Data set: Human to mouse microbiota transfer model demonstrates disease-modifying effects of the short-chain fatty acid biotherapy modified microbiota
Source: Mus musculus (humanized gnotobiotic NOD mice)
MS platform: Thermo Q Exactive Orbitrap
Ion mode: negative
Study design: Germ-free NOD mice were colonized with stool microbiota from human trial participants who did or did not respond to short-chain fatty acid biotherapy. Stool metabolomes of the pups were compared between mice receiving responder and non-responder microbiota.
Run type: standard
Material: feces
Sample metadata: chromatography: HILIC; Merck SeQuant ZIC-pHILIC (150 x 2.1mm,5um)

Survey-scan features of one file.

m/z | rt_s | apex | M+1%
223.134 | 216 | 1.1e5 | -
256.192 | 216 | 8.2e4 | -
485.296 | 217 | 1.6e5 | -
383.176 | 217 | 1.1e5 | -
329.152 | 217 | 1.1e5 | -
87.045 | 217 | 1.1e5 | -
504.276 | 218 | 2.2e5 | -
269.139 | 218 | 1.6e5 | -
241.181 | 218 | 1.1e5 | -
699.477 | 218 | 7.9e4 | -
171.067 | 219 | 2.2e5 | -
157.051 | 219 | 2.0e5 | -
167.057 | 219 | 1.4e5 | -
197.154 | 219 | 1.4e5 | -
122.036 | 219 | 1.2e5 | -
206.047 | 219 | 1.0e5 | -
279.249 | 220 | 1.1e5 | -
182.931 | 220 | 1.0e5 | -
227.165 | 221 | 1.4e5 | -
235.121 | 222 | 1.4e5 | -
143.035 | 222 | 7.5e4 | -
91.030 | 222 | 1.5e5 | -
115.040 | 222 | 1.1e5 | -
132.868 | 222 | 9.9e4 | -
715.471 | 223 | 2.3e5 | 30
789.545 | 223 | 1.2e5 | -
385.166 | 223 | 9.2e4 | -
134.865 | 223 | 9.1e4 | -
164.035 | 223 | 7.5e4 | -
225.150 | 224 | 8.4e4 | -
536.292 | 224 | 8.2e4 | -
124.001 | 224 | 6.4e4 | -
205.123 | 225 | 1.7e5 | -
239.140 | 225 | 1.6e5 | -
187.134 | 225 | 1.3e5 | -
237.150 | 225 | 9.7e4 | -
381.203 | 225 | 8.3e4 | -
86.708 | 225 | 5.4e4 | -
497.277 | 226 | 2.0e5 | -
327.217 | 226 | 7.4e4 | -
209.155 | 228 | 1.8e5 | -
1019.563 | 228 | 1.8e5 | -
238.109 | 228 | 1.5e5 | -
213.149 | 228 | 1.3e5 | -
582.271 | 228 | 1.3e5 | -
269.176 | 228 | 1.1e5 | -
788.543 | 229 | 2.3e5 | -
183.139 | 229 | 1.8e5 | -
225.008 | 229 | 1.7e5 | -
345.124 | 229 | 1.4e5 | -
157.087 | 229 | 1.0e5 | -
299.082 | 229 | 1.0e5 | -
546.167 | 229 | 8.7e4 | -
241.039 | 230 | 1.5e5 | -
100.085 | 230 | 9.1e4 | -
522.272 | 231 | 1.7e5 | -
537.287 | 231 | 1.3e5 | -
817.256 | 231 | 1.3e5 | -
688.233 | 231 | 9.3e4 | -
212.075 | 231 | 9.0e4 | -
313.238 | 232 | 1.9e5 | -
270.207 | 233 | 1.4e5 | -
124.573 | 233 | 1.2e5 | -
536.244 | 233 | 1.1e5 | -
742.497 | 233 | 1.0e5 | -
227.184 | 233 | 9.8e4 | -
229.144 | 233 | 8.2e4 | -
543.256 | 233 | 1.4e5 | -
164.035 | 233 | 9.8e4 | -
124.001 | 233 | 7.5e4 | -
194.082 | 233 | 7.4e4 | -
498.386 | 234 | 1.9e5 | -
257.154 | 234 | 1.7e5 | -
164.116 | 234 | 9.4e4 | -
145.984 | 234 | 7.5e4 | -
209.118 | 234 | 7.3e4 | -
277.144 | 234 | 7.0e4 | -
179.108 | 234 | 6.5e4 | -
217.144 | 235 | 1.9e5 | -
648.216 | 235 | 1.3e5 | -
710.215 | 235 | 1.2e5 | -
1020.566 | 235 | 1.0e5 | -
185.082 | 235 | 8.0e4 | -
102.056 | 235 | 5.2e4 | -
271.088 | 236 | 1.2e5 | -
605.254 | 236 | 1.2e5 | -
453.335 | 236 | 8.5e4 | -
149.097 | 237 | 2.2e5 | -
246.040 | 237 | 2.2e5 | -
198.059 | 237 | 2.1e5 | -
199.134 | 237 | 1.8e5 | -
347.103 | 237 | 1.2e5 | -
151.006 | 237 | 1.1e5 | -
236.174 | 237 | 1.1e5 | -
180.075 | 237 | 1.0e5 | -
339.200 | 237 | 8.0e4 | -
201.113 | 238 | 2.1e5 | -
255.066 | 238 | 9.5e4 | -
197.154 | 238 | 5.2e4 | -
197.064 | 239 | 1.7e5 | -
761.462 | 239 | 8.1e4 | -
498.190 | 240 | 9.6e4 | -
583.269 | 240 | 9.5e4 | -
241.144 | 240 | 8.3e4 | -
149.024 | 240 | 6.7e4 | -
385.165 | 240 | 6.5e4 | -
345.088 | 241 | 9.3e4 | -
143.096 | 241 | 8.8e4 | -
261.137 | 241 | 8.4e4 | -
249.171 | 241 | 6.1e4 | -
142.917 | 241 | 6.0e4 | -
373.083 | 241 | 5.9e4 | -
390.117 | 241 | 5.1e4 | -
269.212 | 242 | 9.2e4 | -
542.135 | 242 | 8.3e4 | -
278.249 | 242 | 8.2e4 | -
200.129 | 242 | 7.8e4 | -
212.137 | 242 | 4.1e4 | -
810.525 | 243 | 8.6e4 | -
140.072 | 243 | 5.8e4 | -
165.055 | 244 | 7.5e4 | -
679.501 | 245 | 6.7e4 | -
327.135 | 245 | 5.9e4 | -
143.088 | 245 | 5.1e4 | -
237.149 | 245 | 4.4e4 | -
265.108 | 245 | 3.7e4 | -
173.118 | 245 | 1.9e5 | -
227.129 | 245 | 1.1e5 | -
150.009 | 245 | 1.1e5 | -
101.043 | 245 | 6.7e4 | -
534.256 | 245 | 6.2e4 | -
759.420 | 245 | 5.6e4 | -
195.103 | 245 | 5.6e4 | -
315.094 | 245 | 3.5e4 | -
120.045 | 245 | 3.4e4 | -
241.108 | 246 | 1.9e5 | -
500.125 | 246 | 1.3e5 | -
329.233 | 246 | 1.1e5 | -
113.061 | 246 | 5.2e4 | -
504.275 | 246 | 4.5e4 | -
302.985 | 246 | 4.4e4 | -
207.081 | 246 | 4.1e4 | -
170.155 | 246 | 3.5e4 | -
225.113 | 247 | 1.4e5 | -
365.054 | 247 | 6.4e4 | -
230.046 | 247 | 5.0e4 | -
343.212 | 248 | 7.8e4 | -
181.123 | 248 | 4.5e4 | -
100.989 | 248 | 4.4e4 | -
156.067 | 248 | 4.3e4 | -
261.150 | 248 | 4.2e4 | -
166.984 | 249 | 5.6e4 | -
193.087 | 249 | 3.9e4 | -
295.181 | 249 | 3.8e4 | -
389.114 | 250 | 2.2e5 | -
233.139 | 250 | 7.5e4 | -
247.082 | 250 | 6.3e4 | -
275.077 | 250 | 6.0e4 | -
163.040 | 250 | 4.8e4 | -
373.083 | 250 | 3.9e4 | -
163.076 | 251 | 1.7e5 | -
101.989 | 251 | 5.4e4 | -
182.010 | 251 | 5.0e4 | -
139.113 | 251 | 4.6e4 | -
207.103 | 251 | 4.3e4 | -
156.987 | 251 | 4.2e4 | -
247.119 | 251 | 4.2e4 | -
145.979 | 251 | 3.7e4 | -
242.056 | 251 | 3.3e4 | -
210.077 | 252 | 8.4e4 | -
89.042 | 252 | 8.3e4 | -
309.040 | 252 | 3.7e4 | -
91.040 | 252 | 3.4e4 | -
816.180 | 252 | 3.3e4 | -
203.054 | 253 | 8.4e4 | -
385.082 | 253 | 3.5e4 | -
327.114 | 253 | 3.4e4 | -
369.312 | 254 | 4.5e4 | -
786.526 | 254 | 4.3e4 | -
236.174 | 254 | 4.1e4 | -
243.124 | 254 | 4.0e4 | -
241.144 | 254 | 3.7e4 | -
317.129 | 255 | 5.0e4 | -
157.102 | 256 | 5.2e4 | -
448.306 | 256 | 4.3e4 | -
199.116 | 257 | 7.4e4 | -
201.150 | 257 | 4.5e4 | -
392.288 | 258 | 2.2e5 | 15
145.123 | 258 | 3.7e4 | -
335.223 | 258 | 3.7e4 | -
372.823 | 259 | 4.6e4 | -
288.620 | 259 | 4.6e4 | -
170.082 | 259 | 3.6e4 | -
237.077 | 260 | 4.0e4 | -
228.051 | 261 | 1.4e5 | -
154.990 | 261 | 1.1e5 | -
514.289 | 261 | 6.7e4 | -
184.061 | 261 | 6.0e4 | -
143.096 | 261 | 5.0e4 | -
357.088 | 261 | 3.5e4 | -
